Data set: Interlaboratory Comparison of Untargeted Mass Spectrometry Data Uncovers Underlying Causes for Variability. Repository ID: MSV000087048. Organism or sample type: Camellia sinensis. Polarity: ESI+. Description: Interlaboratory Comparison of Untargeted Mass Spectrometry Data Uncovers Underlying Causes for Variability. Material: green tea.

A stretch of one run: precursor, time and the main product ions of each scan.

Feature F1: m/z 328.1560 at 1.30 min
120.081 Th, 13
127.040 Th, 4
132.082 Th, 8
143.060 Th, 3
161.070 Th, 4
166.087 Th, 25
178.086 Th, 13
244.097 Th, 15
245.099 Th, 3
246.112 Th, 8
264.123 Th, 46
265.125 Th, 8
282.134 Th, 7
292.118 Th, 81
293.121 Th, 13
310.128 Th, 100
311.132 Th, 19
312.133 Th, 3

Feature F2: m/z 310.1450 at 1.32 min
97.029 Th, 5
120.082 Th, 24
127.040 Th, 8
132.081 Th, 22
143.058 Th, 8
144.080 Th, 4
161.069 Th, 11
166.087 Th, 36
178.087 Th, 14
198.091 Th, 6
228.102 Th, 4
244.096 Th, 15
246.111 Th, 17
264.123 Th, 71
265.127 Th, 11
282.133 Th, 4
292.117 Th, 100
293.120 Th, 16

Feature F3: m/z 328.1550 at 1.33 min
97.029 Th, 4
120.081 Th, 13
127.040 Th, 3
132.081 Th, 10
143.059 Th, 3
161.068 Th, 4
166.086 Th, 29
178.086 Th, 17
198.091 Th, 3
244.095 Th, 11
246.113 Th, 9
264.123 Th, 48
265.126 Th, 8
282.133 Th, 7
292.118 Th, 79
293.119 Th, 14
310.129 Th, 100
311.131 Th, 20

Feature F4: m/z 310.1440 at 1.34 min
97.029 Th, 8
120.081 Th, 26
127.040 Th, 8
132.081 Th, 21
143.059 Th, 11
149.021 Th, 7
161.072 Th, 7
166.087 Th, 39
167.093 Th, 8
178.086 Th, 23
216.102 Th, 4
244.097 Th, 18
246.113 Th, 22
264.123 Th, 88
265.124 Th, 12
282.131 Th, 4
292.118 Th, 100
293.122 Th, 22

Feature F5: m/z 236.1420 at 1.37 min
70.066 Th, 83
79.021 Th, 9
105.918 Th, 7
115.938 Th, 10
118.925 Th, 61
133.948 Th, 100
135.947 Th, 10
136.931 Th, 48
152.906 Th, 8
165.939 Th, 8
175.918 Th, 10
177.056 Th, 10
179.072 Th, 14
192.101 Th, 8
193.933 Th, 9
195.935 Th, 24
195.954 Th, 12
208.100 Th, 9

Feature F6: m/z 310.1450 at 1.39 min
97.030 Th, 7
113.965 Th, 13
120.081 Th, 27
127.037 Th, 8
132.085 Th, 12
136.931 Th, 7
161.064 Th, 7
166.085 Th, 42
178.092 Th, 12
230.920 Th, 13
232.909 Th, 13
244.102 Th, 20
264.123 Th, 73
292.120 Th, 100
293.120 Th, 21
294.129 Th, 8
294.157 Th, 7
295.131 Th, 9

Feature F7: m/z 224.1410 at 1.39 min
58.065 Th, 5
60.080 Th, 4
79.055 Th, 7
93.070 Th, 23
97.970 Th, 5
101.950 Th, 7
108.045 Th, 4
119.051 Th, 4
121.065 Th, 29
141.960 Th, 3
165.055 Th, 100
165.103 Th, 5
166.053 Th, 6
166.064 Th, 8
170.115 Th, 3
178.089 Th, 4
181.135 Th, 4
182.084 Th, 6

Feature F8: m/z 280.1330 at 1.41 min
70.065 Th, 78
71.069 Th, 4
94.066 Th, 5
107.049 Th, 13
112.077 Th, 2
116.070 Th, 5
130.084 Th, 6
136.062 Th, 100
137.063 Th, 7
138.055 Th, 2
156.066 Th, 8
162.973 Th, 2
193.087 Th, 14
205.882 Th, 3
218.117 Th, 24
219.120 Th, 6
236.128 Th, 13
262.142 Th, 6

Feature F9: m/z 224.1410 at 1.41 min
58.064 Th, 3
79.054 Th, 11
93.071 Th, 37
97.969 Th, 5
101.951 Th, 10
108.047 Th, 6
119.049 Th, 5
121.064 Th, 27
122.068 Th, 6
141.959 Th, 4
142.945 Th, 3
165.055 Th, 100
166.059 Th, 16
178.082 Th, 3
179.034 Th, 4
182.079 Th, 3
182.965 Th, 3
209.097 Th, 6

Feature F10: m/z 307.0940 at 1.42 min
85.027 Th, 13
120.077 Th, 18
139.039 Th, 58
139.050 Th, 15
164.987 Th, 14
166.087 Th, 20
168.921 Th, 56
181.052 Th, 12
214.084 Th, 16
221.996 Th, 17
230.909 Th, 100
230.929 Th, 18
230.953 Th, 13
244.100 Th, 14
261.076 Th, 12
264.118 Th, 14
269.018 Th, 14
292.125 Th, 23

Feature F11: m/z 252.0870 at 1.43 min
122.097 Th, 32
136.062 Th, 45
162.076 Th, 90
166.087 Th, 51
169.906 Th, 100
181.148 Th, 37
188.058 Th, 50
190.097 Th, 26
192.053 Th, 58
193.056 Th, 51
193.087 Th, 93
193.103 Th, 32
194.088 Th, 29
195.113 Th, 28
206.070 Th, 31
210.932 Th, 23
235.145 Th, 40
236.101 Th, 77

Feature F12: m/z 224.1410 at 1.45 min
70.065 Th, 13
93.070 Th, 11
97.968 Th, 4
101.951 Th, 3
121.065 Th, 9
136.077 Th, 19
137.079 Th, 4
139.003 Th, 9
152.071 Th, 25
154.088 Th, 8
162.054 Th, 7
164.071 Th, 4
165.055 Th, 31
178.073 Th, 15
180.066 Th, 100
181.068 Th, 11
182.081 Th, 45
208.061 Th, 15

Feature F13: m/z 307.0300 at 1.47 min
139.038 Th, 56
140.043 Th, 14
153.971 Th, 13
159.991 Th, 12
168.919 Th, 17
183.942 Th, 12
185.013 Th, 29
210.992 Th, 17
220.028 Th, 20
224.045 Th, 16
228.993 Th, 12
230.898 Th, 24
230.918 Th, 100
232.075 Th, 16
246.117 Th, 15
264.124 Th, 30
290.160 Th, 16
292.118 Th, 29

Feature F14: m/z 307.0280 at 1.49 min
92.881 Th, 12
93.070 Th, 12
139.039 Th, 100
154.902 Th, 15
166.088 Th, 14
168.918 Th, 27
169.048 Th, 11
201.002 Th, 13
209.966 Th, 27
229.005 Th, 11
230.902 Th, 20
230.916 Th, 65
244.097 Th, 17
245.099 Th, 12
249.872 Th, 24
250.991 Th, 38
279.089 Th, 11
292.115 Th, 15

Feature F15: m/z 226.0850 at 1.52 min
70.065 Th, 15
93.070 Th, 18
94.073 Th, 9
101.949 Th, 17
121.068 Th, 10
122.064 Th, 13
136.076 Th, 18
139.002 Th, 12
150.953 Th, 31
152.072 Th, 29
166.058 Th, 32
167.066 Th, 12
169.908 Th, 18
180.066 Th, 100
182.082 Th, 57
182.154 Th, 11
208.054 Th, 14
208.066 Th, 12

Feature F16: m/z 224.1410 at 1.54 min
58.066 Th, 5
79.057 Th, 7
91.053 Th, 6
93.071 Th, 36
97.969 Th, 9
101.949 Th, 9
121.065 Th, 25
122.068 Th, 5
136.075 Th, 6
141.959 Th, 5
152.071 Th, 4
165.055 Th, 100
166.059 Th, 9
180.064 Th, 11
180.072 Th, 6
182.085 Th, 8
182.964 Th, 4
208.063 Th, 6

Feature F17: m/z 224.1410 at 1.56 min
79.054 Th, 7
91.056 Th, 3
93.070 Th, 33
94.074 Th, 3
97.971 Th, 12
98.974 Th, 3
101.948 Th, 8
119.051 Th, 3
121.065 Th, 35
134.956 Th, 3
136.077 Th, 4
138.972 Th, 3
141.958 Th, 3
165.055 Th, 100
166.056 Th, 10
180.067 Th, 15
182.081 Th, 5
208.063 Th, 3

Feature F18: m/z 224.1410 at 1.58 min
60.079 Th, 5
79.054 Th, 9
93.070 Th, 28
97.969 Th, 11
101.952 Th, 5
119.050 Th, 6
121.065 Th, 26
141.961 Th, 4
142.980 Th, 5
165.055 Th, 100
166.059 Th, 12
167.073 Th, 4
175.039 Th, 11
180.064 Th, 5
182.081 Th, 6
195.067 Th, 10
207.066 Th, 10
208.057 Th, 4

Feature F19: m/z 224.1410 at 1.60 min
58.065 Th, 6
79.055 Th, 4
93.071 Th, 32
97.968 Th, 8
119.050 Th, 6
121.065 Th, 25
136.075 Th, 4
141.960 Th, 4
163.070 Th, 4
165.055 Th, 100
166.058 Th, 11
175.037 Th, 4
178.085 Th, 4
180.066 Th, 11
182.082 Th, 10
207.067 Th, 4
208.062 Th, 7
209.078 Th, 5

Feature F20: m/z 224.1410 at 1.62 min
58.067 Th, 3
60.081 Th, 4
79.054 Th, 11
91.054 Th, 6
93.071 Th, 40
94.074 Th, 3
97.968 Th, 8
101.952 Th, 3
119.052 Th, 7
121.065 Th, 25
122.071 Th, 4
164.074 Th, 3
165.054 Th, 100
166.059 Th, 14
180.066 Th, 7
182.078 Th, 4
182.155 Th, 21
182.964 Th, 3

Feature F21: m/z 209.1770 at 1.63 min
79.021 Th, 7
84.081 Th, 10
96.961 Th, 8
126.091 Th, 18
134.921 Th, 20
149.944 Th, 13
150.092 Th, 10
150.126 Th, 12
152.902 Th, 7
164.107 Th, 8
164.145 Th, 9
167.955 Th, 21
168.917 Th, 7
169.907 Th, 12
174.129 Th, 10
191.157 Th, 8
192.139 Th, 100
193.143 Th, 21

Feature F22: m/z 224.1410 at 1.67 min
58.064 Th, 3
79.054 Th, 7
91.055 Th, 5
93.071 Th, 34
94.074 Th, 3
97.970 Th, 8
101.950 Th, 4
119.049 Th, 6
121.066 Th, 25
136.077 Th, 6
137.960 Th, 3
141.959 Th, 4
151.076 Th, 3
165.055 Th, 100
165.089 Th, 7
166.061 Th, 12
182.082 Th, 6
184.990 Th, 3

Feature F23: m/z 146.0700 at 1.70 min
62.017 Th, 22
72.938 Th, 20
89.940 Th, 100
91.055 Th, 70
96.960 Th, 66
103.956 Th, 20
105.954 Th, 23
105.980 Th, 17
108.019 Th, 19
108.048 Th, 18
112.957 Th, 46
114.988 Th, 35
118.066 Th, 99
119.050 Th, 54
128.952 Th, 18
130.965 Th, 33
134.920 Th, 25
135.045 Th, 20

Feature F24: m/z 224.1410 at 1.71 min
58.068 Th, 4
79.054 Th, 6
91.055 Th, 2
93.071 Th, 31
94.074 Th, 4
97.969 Th, 5
119.048 Th, 5
121.065 Th, 31
136.077 Th, 3
137.964 Th, 3
142.965 Th, 7
165.055 Th, 100
166.058 Th, 10
167.060 Th, 3
179.125 Th, 2
180.063 Th, 4
180.075 Th, 2
206.153 Th, 3

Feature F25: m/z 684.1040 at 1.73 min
221.998 Th, 22
264.980 Th, 100
265.984 Th, 25
309.021 Th, 62
322.985 Th, 23
323.993 Th, 44
326.025 Th, 28
327.031 Th, 53
368.035 Th, 29
368.991 Th, 31
371.021 Th, 45
394.014 Th, 43
412.025 Th, 88
413.028 Th, 22
430.036 Th, 48
438.004 Th, 33
456.014 Th, 70
474.025 Th, 40

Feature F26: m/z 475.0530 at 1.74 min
107.050 Th, 14
178.979 Th, 19
200.963 Th, 4
202.979 Th, 13
219.981 Th, 4
220.990 Th, 9
239.001 Th, 4
246.969 Th, 13
264.980 Th, 74
265.983 Th, 11
266.983 Th, 3
281.026 Th, 29
282.031 Th, 7
309.021 Th, 100
310.023 Th, 20
327.032 Th, 16
328.035 Th, 4
387.048 Th, 3

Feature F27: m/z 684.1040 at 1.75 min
221.998 Th, 22
264.980 Th, 100
265.984 Th, 26
309.022 Th, 56
322.985 Th, 20
323.994 Th, 38
326.024 Th, 33
327.032 Th, 49
368.035 Th, 29
368.990 Th, 31
371.022 Th, 44
394.013 Th, 42
412.025 Th, 93
413.028 Th, 24
430.034 Th, 46
438.004 Th, 28
456.015 Th, 62
474.024 Th, 43

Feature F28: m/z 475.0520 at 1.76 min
107.050 Th, 14
176.947 Th, 5
178.979 Th, 12
202.979 Th, 9
205.018 Th, 5
219.982 Th, 5
220.990 Th, 9
246.968 Th, 16
264.981 Th, 78
265.983 Th, 15
281.023 Th, 22
282.030 Th, 10
282.042 Th, 6
309.021 Th, 100
310.025 Th, 26
326.029 Th, 5
327.031 Th, 21
328.039 Th, 4

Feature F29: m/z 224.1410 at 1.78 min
58.066 Th, 3
79.055 Th, 7
91.055 Th, 4
93.070 Th, 34
97.968 Th, 4
101.952 Th, 4
119.049 Th, 8
121.066 Th, 30
142.952 Th, 4
142.968 Th, 5
165.034 Th, 3
165.055 Th, 100
166.057 Th, 10
178.085 Th, 3
182.084 Th, 3
182.967 Th, 3
206.046 Th, 4
210.074 Th, 5

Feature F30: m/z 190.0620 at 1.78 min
61.011 Th, 6
102.930 Th, 22
117.918 Th, 7
132.082 Th, 8
132.942 Th, 30
135.044 Th, 21
135.929 Th, 17
138.068 Th, 4
144.044 Th, 100
145.047 Th, 14
147.047 Th, 12
150.952 Th, 63
151.951 Th, 6
162.056 Th, 29
162.114 Th, 9
163.125 Th, 5
172.044 Th, 40
175.040 Th, 8

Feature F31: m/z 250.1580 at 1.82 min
84.081 Th, 100
85.084 Th, 5

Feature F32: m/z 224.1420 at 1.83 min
58.066 Th, 5
60.080 Th, 3
79.055 Th, 9
91.054 Th, 3
93.071 Th, 36
94.072 Th, 3
97.970 Th, 8
101.949 Th, 3
113.963 Th, 3
119.049 Th, 5
121.064 Th, 27
136.075 Th, 5
137.964 Th, 3
138.971 Th, 3
165.054 Th, 100
166.059 Th, 9
182.083 Th, 4
210.078 Th, 5

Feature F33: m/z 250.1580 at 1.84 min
84.081 Th, 100
85.084 Th, 7

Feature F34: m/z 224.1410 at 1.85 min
58.066 Th, 4
60.080 Th, 4
79.054 Th, 10
93.070 Th, 29
97.968 Th, 7
101.950 Th, 6
113.965 Th, 5
119.049 Th, 6
121.066 Th, 31
138.975 Th, 4
141.955 Th, 7
145.028 Th, 6
165.055 Th, 100
166.059 Th, 10
177.053 Th, 10
182.080 Th, 4
205.047 Th, 4
210.074 Th, 7

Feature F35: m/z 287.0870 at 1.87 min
79.019 Th, 8
123.049 Th, 8
139.039 Th, 34
139.080 Th, 7
144.065 Th, 7
144.103 Th, 20
157.099 Th, 6
159.075 Th, 7
168.921 Th, 11
169.014 Th, 10
190.067 Th, 11
205.020 Th, 21
212.062 Th, 7
241.067 Th, 100
243.108 Th, 7
246.112 Th, 9
247.920 Th, 7
269.062 Th, 29

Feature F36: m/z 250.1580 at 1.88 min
84.081 Th, 100
85.084 Th, 6
169.909 Th, 4
193.084 Th, 2

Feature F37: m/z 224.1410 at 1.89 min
58.066 Th, 4
79.054 Th, 4
93.070 Th, 34
97.970 Th, 8
101.951 Th, 6
113.964 Th, 2
119.055 Th, 3
121.065 Th, 29
140.961 Th, 3
141.933 Th, 4
141.961 Th, 4
161.107 Th, 4
165.055 Th, 100
165.102 Th, 5
166.059 Th, 9
168.918 Th, 3
207.111 Th, 3
210.076 Th, 6

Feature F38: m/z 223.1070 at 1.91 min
58.066 Th, 4
79.054 Th, 10
93.070 Th, 25
95.050 Th, 5
97.969 Th, 10
101.951 Th, 6
119.049 Th, 12
121.064 Th, 26
135.046 Th, 4
140.964 Th, 9
141.964 Th, 9
163.040 Th, 4
165.055 Th, 100
166.059 Th, 12
178.123 Th, 7
189.108 Th, 4
192.065 Th, 4
207.122 Th, 5

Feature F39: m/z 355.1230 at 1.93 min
136.936 Th, 21
144.101 Th, 29
163.038 Th, 100
167.977 Th, 22
192.967 Th, 20
198.002 Th, 24
223.024 Th, 17
250.113 Th, 16
253.083 Th, 31
257.986 Th, 33
275.030 Th, 18
319.126 Th, 17
324.123 Th, 27
325.149 Th, 16
326.101 Th, 19
338.173 Th, 43
339.059 Th, 16
340.094 Th, 24

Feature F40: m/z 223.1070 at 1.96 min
58.066 Th, 4
77.038 Th, 3
79.056 Th, 5
91.055 Th, 5
93.070 Th, 28
94.075 Th, 4
97.969 Th, 14
101.953 Th, 5
119.049 Th, 12
121.065 Th, 29
122.066 Th, 2
137.964 Th, 3
141.960 Th, 10
149.022 Th, 4
163.039 Th, 3
165.055 Th, 100
166.059 Th, 9
178.122 Th, 5

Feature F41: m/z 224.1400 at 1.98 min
60.082 Th, 3
79.054 Th, 8
93.070 Th, 22
95.050 Th, 2
97.969 Th, 6
101.950 Th, 3
119.051 Th, 3
121.066 Th, 15
135.123 Th, 3
141.959 Th, 3
147.113 Th, 2
154.086 Th, 19
164.144 Th, 9
165.055 Th, 65
166.058 Th, 12
193.127 Th, 4
209.075 Th, 3
210.149 Th, 100

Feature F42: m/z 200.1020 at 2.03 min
55.934 Th, 6
72.937 Th, 18
84.960 Th, 6
89.940 Th, 10
90.949 Th, 8
93.069 Th, 10
96.961 Th, 100
97.968 Th, 10
101.950 Th, 8
107.049 Th, 9
112.958 Th, 10
116.928 Th, 9
116.968 Th, 6
117.935 Th, 86
140.954 Th, 14
157.050 Th, 10
158.960 Th, 19
162.977 Th, 6

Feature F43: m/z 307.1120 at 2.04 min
69.034 Th, 15
139.039 Th, 100
151.039 Th, 18
163.037 Th, 27
163.084 Th, 14
168.914 Th, 12
177.059 Th, 16
190.995 Th, 12
195.069 Th, 15
209.957 Th, 12
219.022 Th, 12
230.899 Th, 16
230.916 Th, 45
262.152 Th, 13
263.040 Th, 11
272.028 Th, 17
293.156 Th, 12
307.109 Th, 24

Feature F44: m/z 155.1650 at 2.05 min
72.937 Th, 56
73.076 Th, 100
74.078 Th, 4
83.086 Th, 4
84.082 Th, 5
96.960 Th, 5
113.964 Th, 95
114.967 Th, 4
115.964 Th, 5
116.007 Th, 2
116.978 Th, 3
117.935 Th, 4
138.093 Th, 3

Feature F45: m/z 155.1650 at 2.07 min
72.937 Th, 54
73.076 Th, 50
73.937 Th, 2
74.077 Th, 3
74.937 Th, 2
83.086 Th, 7
84.082 Th, 2
96.962 Th, 7
97.994 Th, 2
107.001 Th, 5
113.964 Th, 100
114.965 Th, 6
115.964 Th, 5
116.004 Th, 3
116.975 Th, 2
117.935 Th, 4

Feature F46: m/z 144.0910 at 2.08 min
60.987 Th, 29
91.057 Th, 21
102.013 Th, 57
103.055 Th, 39
103.956 Th, 26
115.055 Th, 54
117.069 Th, 84
119.049 Th, 23
127.054 Th, 100
128.049 Th, 70

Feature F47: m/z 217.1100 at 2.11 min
74.028 Th, 4
119.085 Th, 3
134.958 Th, 37
135.057 Th, 5
136.932 Th, 14
137.061 Th, 6
138.999 Th, 5
144.081 Th, 100
145.085 Th, 16
161.067 Th, 4
171.092 Th, 3
175.076 Th, 3
178.944 Th, 8
188.045 Th, 4
188.068 Th, 4
189.052 Th, 3
203.119 Th, 15
217.110 Th, 6

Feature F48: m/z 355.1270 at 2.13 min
137.060 Th, 28
146.047 Th, 16
159.079 Th, 21
163.037 Th, 42
167.988 Th, 15
193.048 Th, 100
208.015 Th, 40
209.025 Th, 22
210.970 Th, 17
211.969 Th, 19
232.995 Th, 21
254.023 Th, 34
271.026 Th, 33
273.030 Th, 16
296.112 Th, 19
298.012 Th, 32
299.039 Th, 15
306.156 Th, 22

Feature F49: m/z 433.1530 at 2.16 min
85.028 Th, 2
103.040 Th, 3
127.040 Th, 76
128.042 Th, 6
145.050 Th, 7
147.045 Th, 5
153.019 Th, 11
187.060 Th, 2
273.076 Th, 100
274.079 Th, 14

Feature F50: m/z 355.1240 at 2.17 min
89.059 Th, 30
119.077 Th, 34
137.059 Th, 45
147.044 Th, 35
150.956 Th, 30
153.137 Th, 34
163.038 Th, 58
177.057 Th, 38
179.070 Th, 40
193.048 Th, 44
196.949 Th, 32
198.048 Th, 41
237.042 Th, 97
251.149 Th, 32
254.870 Th, 47
311.021 Th, 100
311.108 Th, 42
338.165 Th, 31

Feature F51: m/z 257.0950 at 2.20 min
83.050 Th, 10
118.920 Th, 17
132.064 Th, 13
134.956 Th, 28
136.932 Th, 77
137.025 Th, 100
138.029 Th, 24
147.045 Th, 85
148.049 Th, 9
178.948 Th, 45
179.964 Th, 55
198.039 Th, 11
212.080 Th, 10
216.981 Th, 46
239.073 Th, 23
241.052 Th, 10
242.057 Th, 21
243.119 Th, 11

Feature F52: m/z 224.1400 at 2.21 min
79.054 Th, 15
80.058 Th, 3
91.052 Th, 3
93.070 Th, 32
94.073 Th, 2
97.968 Th, 16
98.976 Th, 4
101.950 Th, 9
113.965 Th, 2
119.048 Th, 4
121.065 Th, 33
123.081 Th, 2
141.959 Th, 6
163.075 Th, 6
165.056 Th, 100
165.093 Th, 4
166.059 Th, 10
182.078 Th, 3

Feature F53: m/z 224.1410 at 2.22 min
58.065 Th, 4
60.081 Th, 4
79.054 Th, 8
91.055 Th, 5
93.070 Th, 37
97.968 Th, 17
101.952 Th, 7
102.057 Th, 9
108.043 Th, 3
119.048 Th, 5
121.065 Th, 40
122.070 Th, 3
137.965 Th, 4
141.961 Th, 6
163.071 Th, 3
165.055 Th, 100
166.059 Th, 9
182.969 Th, 3

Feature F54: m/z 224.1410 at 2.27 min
58.064 Th, 3
79.055 Th, 10
93.070 Th, 34
94.075 Th, 3
97.969 Th, 12
101.950 Th, 5
111.045 Th, 4
113.966 Th, 4
119.050 Th, 5
121.066 Th, 33
122.070 Th, 5
137.958 Th, 4
138.972 Th, 3
141.959 Th, 5
149.097 Th, 3
165.055 Th, 100
166.059 Th, 18
208.096 Th, 4

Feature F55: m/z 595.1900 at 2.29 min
355.081 Th, 14
379.082 Th, 22
409.092 Th, 30
421.091 Th, 15
427.104 Th, 29
439.102 Th, 27
457.113 Th, 100
458.115 Th, 27
475.123 Th, 28
481.113 Th, 23
499.124 Th, 23
511.124 Th, 24
523.123 Th, 23
529.134 Th, 12
541.136 Th, 29
559.146 Th, 35
560.148 Th, 11
577.155 Th, 30

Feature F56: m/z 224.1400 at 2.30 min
79.056 Th, 7
91.055 Th, 4
93.070 Th, 42
94.073 Th, 4
97.968 Th, 8
101.952 Th, 7
119.050 Th, 5
121.066 Th, 25
122.069 Th, 4
141.961 Th, 5
142.977 Th, 3
165.056 Th, 100
166.057 Th, 8
167.068 Th, 3
182.118 Th, 3
187.080 Th, 4
192.093 Th, 3
199.076 Th, 4

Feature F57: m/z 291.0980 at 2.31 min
81.034 Th, 23
123.046 Th, 40
139.040 Th, 100
150.996 Th, 18
158.993 Th, 20
165.057 Th, 44
177.020 Th, 33
187.075 Th, 25
187.981 Th, 19
189.076 Th, 18
192.108 Th, 20
203.075 Th, 18
211.101 Th, 19
232.956 Th, 29
251.047 Th, 21
274.078 Th, 18
274.112 Th, 24
291.102 Th, 24

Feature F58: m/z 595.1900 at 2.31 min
355.080 Th, 16
379.080 Th, 25
409.091 Th, 26
421.092 Th, 17
427.103 Th, 30
439.103 Th, 30
457.113 Th, 100
458.116 Th, 27
475.122 Th, 27
481.113 Th, 24
499.124 Th, 23
511.123 Th, 25
523.124 Th, 21
529.135 Th, 14
541.133 Th, 33
559.144 Th, 36
560.148 Th, 11
577.155 Th, 32

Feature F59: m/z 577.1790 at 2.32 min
395.076 Th, 39
407.075 Th, 23
413.085 Th, 48
425.088 Th, 54
443.095 Th, 72
455.097 Th, 21
457.116 Th, 32
461.108 Th, 45
467.097 Th, 44
473.105 Th, 55
485.109 Th, 54
497.106 Th, 60
509.112 Th, 32
515.117 Th, 70
527.115 Th, 81
545.129 Th, 85
559.140 Th, 26
563.141 Th, 100

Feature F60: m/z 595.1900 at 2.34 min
289.073 Th, 22
325.067 Th, 15
379.081 Th, 35
409.096 Th, 29
421.092 Th, 18
427.103 Th, 28
439.106 Th, 24
457.115 Th, 100
458.114 Th, 23
475.122 Th, 26
481.114 Th, 27
499.127 Th, 18
511.125 Th, 31
523.122 Th, 24
541.133 Th, 23
559.145 Th, 37
560.144 Th, 17
577.155 Th, 33

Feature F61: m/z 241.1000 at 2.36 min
107.049 Th, 28
123.045 Th, 10
131.050 Th, 100
132.055 Th, 12
147.045 Th, 58
148.050 Th, 6
157.068 Th, 4
167.086 Th, 3
168.102 Th, 5
171.082 Th, 10
195.081 Th, 9
198.069 Th, 4
199.074 Th, 7
213.092 Th, 42
214.094 Th, 6
223.079 Th, 9
224.166 Th, 17
226.062 Th, 8

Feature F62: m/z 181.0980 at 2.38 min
95.049 Th, 9
95.972 Th, 7
97.970 Th, 100
98.963 Th, 25
99.972 Th, 7
100.937 Th, 6
121.102 Th, 8
123.082 Th, 52
124.084 Th, 6
137.096 Th, 10
138.962 Th, 5
139.990 Th, 5
141.958 Th, 49
142.962 Th, 6
163.035 Th, 5
163.079 Th, 8
165.015 Th, 7
181.102 Th, 12

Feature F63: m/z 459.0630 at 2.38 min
121.027 Th, 9
127.043 Th, 9
135.115 Th, 10
139.039 Th, 100
151.045 Th, 9
181.039 Th, 9
213.156 Th, 9
232.988 Th, 10
241.084 Th, 11
242.086 Th, 9
287.054 Th, 17
289.070 Th, 33
295.162 Th, 8
298.042 Th, 8
323.048 Th, 10
333.058 Th, 11
401.201 Th, 10
414.209 Th, 9

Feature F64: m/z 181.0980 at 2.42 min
74.953 Th, 4
95.975 Th, 5
97.970 Th, 100
98.964 Th, 27
98.976 Th, 6
100.932 Th, 9
100.955 Th, 4
113.965 Th, 7
123.083 Th, 5
137.059 Th, 6
137.098 Th, 4
138.094 Th, 5
139.959 Th, 4
141.960 Th, 37
151.078 Th, 5
153.047 Th, 4
156.068 Th, 4
163.077 Th, 4

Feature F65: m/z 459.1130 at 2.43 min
127.040 Th, 21
139.040 Th, 100
140.042 Th, 7
166.049 Th, 11
167.041 Th, 7
179.032 Th, 8
181.047 Th, 7
207.137 Th, 10
257.080 Th, 15
262.102 Th, 10
289.072 Th, 10
379.038 Th, 13
397.182 Th, 9
409.055 Th, 25
413.239 Th, 9
418.099 Th, 7
426.180 Th, 8
441.180 Th, 9

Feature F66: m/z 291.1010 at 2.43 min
109.106 Th, 39
123.043 Th, 57
129.025 Th, 29
139.039 Th, 100
147.046 Th, 32
147.077 Th, 47
164.111 Th, 28
165.056 Th, 55
191.989 Th, 67
211.022 Th, 32
212.938 Th, 58
214.075 Th, 37
273.087 Th, 83
274.104 Th, 46
275.131 Th, 40
276.156 Th, 54
277.146 Th, 45
277.166 Th, 29

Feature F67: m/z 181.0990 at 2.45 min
95.049 Th, 5
95.972 Th, 5
97.969 Th, 100
98.963 Th, 20
98.976 Th, 6
100.932 Th, 6
100.958 Th, 8
113.965 Th, 11
135.087 Th, 9
137.062 Th, 5
138.094 Th, 11
139.077 Th, 4
141.960 Th, 29
153.058 Th, 4
163.042 Th, 5
163.081 Th, 11
165.020 Th, 7
166.050 Th, 5

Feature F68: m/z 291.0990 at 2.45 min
88.038 Th, 14
123.047 Th, 21
135.119 Th, 14
136.065 Th, 15
137.056 Th, 14
139.038 Th, 48
146.060 Th, 100
163.072 Th, 12
174.038 Th, 32
174.054 Th, 84
177.057 Th, 17
177.110 Th, 12
179.065 Th, 12
180.013 Th, 16
192.062 Th, 14
203.021 Th, 15
211.100 Th, 12
245.082 Th, 12

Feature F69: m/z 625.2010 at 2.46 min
385.092 Th, 14
409.093 Th, 22
439.103 Th, 27
451.102 Th, 18
457.113 Th, 27
469.113 Th, 26
487.123 Th, 100
488.127 Th, 31
505.133 Th, 29
511.124 Th, 24
529.134 Th, 20
541.135 Th, 25
553.134 Th, 25
571.144 Th, 29
589.152 Th, 38
590.157 Th, 12
607.165 Th, 34
608.167 Th, 12

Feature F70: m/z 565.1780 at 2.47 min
325.072 Th, 9
379.081 Th, 23
391.080 Th, 16
409.092 Th, 77
410.097 Th, 18
427.103 Th, 100
428.106 Th, 26
433.091 Th, 8
481.112 Th, 32
493.113 Th, 13
499.125 Th, 23
500.125 Th, 9
511.124 Th, 66
512.126 Th, 22
529.133 Th, 45
530.140 Th, 16
547.144 Th, 27
548.150 Th, 8

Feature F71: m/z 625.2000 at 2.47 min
385.095 Th, 13
409.093 Th, 19
439.101 Th, 33
451.108 Th, 13
457.113 Th, 15
475.122 Th, 12
487.123 Th, 100
488.125 Th, 26
505.134 Th, 25
511.124 Th, 24
529.134 Th, 17
541.132 Th, 21
553.134 Th, 12
571.150 Th, 23
572.148 Th, 12
589.152 Th, 29
607.156 Th, 18
608.173 Th, 19

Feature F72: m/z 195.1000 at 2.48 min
71.951 Th, 4
72.937 Th, 11
105.035 Th, 8
107.085 Th, 8
110.073 Th, 11
113.964 Th, 45
114.948 Th, 8
115.963 Th, 4
133.101 Th, 9
135.045 Th, 6
135.118 Th, 12
138.067 Th, 100
139.070 Th, 8
155.980 Th, 4
161.096 Th, 7
165.090 Th, 14
179.073 Th, 4
179.108 Th, 24

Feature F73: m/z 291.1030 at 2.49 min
93.069 Th, 16
107.090 Th, 18
123.043 Th, 31
139.042 Th, 100
146.061 Th, 17
147.047 Th, 20
150.975 Th, 17
165.056 Th, 16
166.090 Th, 16
179.074 Th, 24
182.999 Th, 21
190.009 Th, 16
201.008 Th, 26
206.971 Th, 20
226.012 Th, 16
231.013 Th, 80
247.997 Th, 16
259.080 Th, 19

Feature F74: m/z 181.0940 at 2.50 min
84.961 Th, 6
95.052 Th, 4
95.976 Th, 6
97.969 Th, 100
98.967 Th, 31
99.970 Th, 5
100.933 Th, 8
100.956 Th, 6
105.031 Th, 4
113.965 Th, 5
123.084 Th, 4
135.081 Th, 4
139.003 Th, 4
139.963 Th, 5
141.959 Th, 48
163.077 Th, 7
165.090 Th, 8
181.094 Th, 5
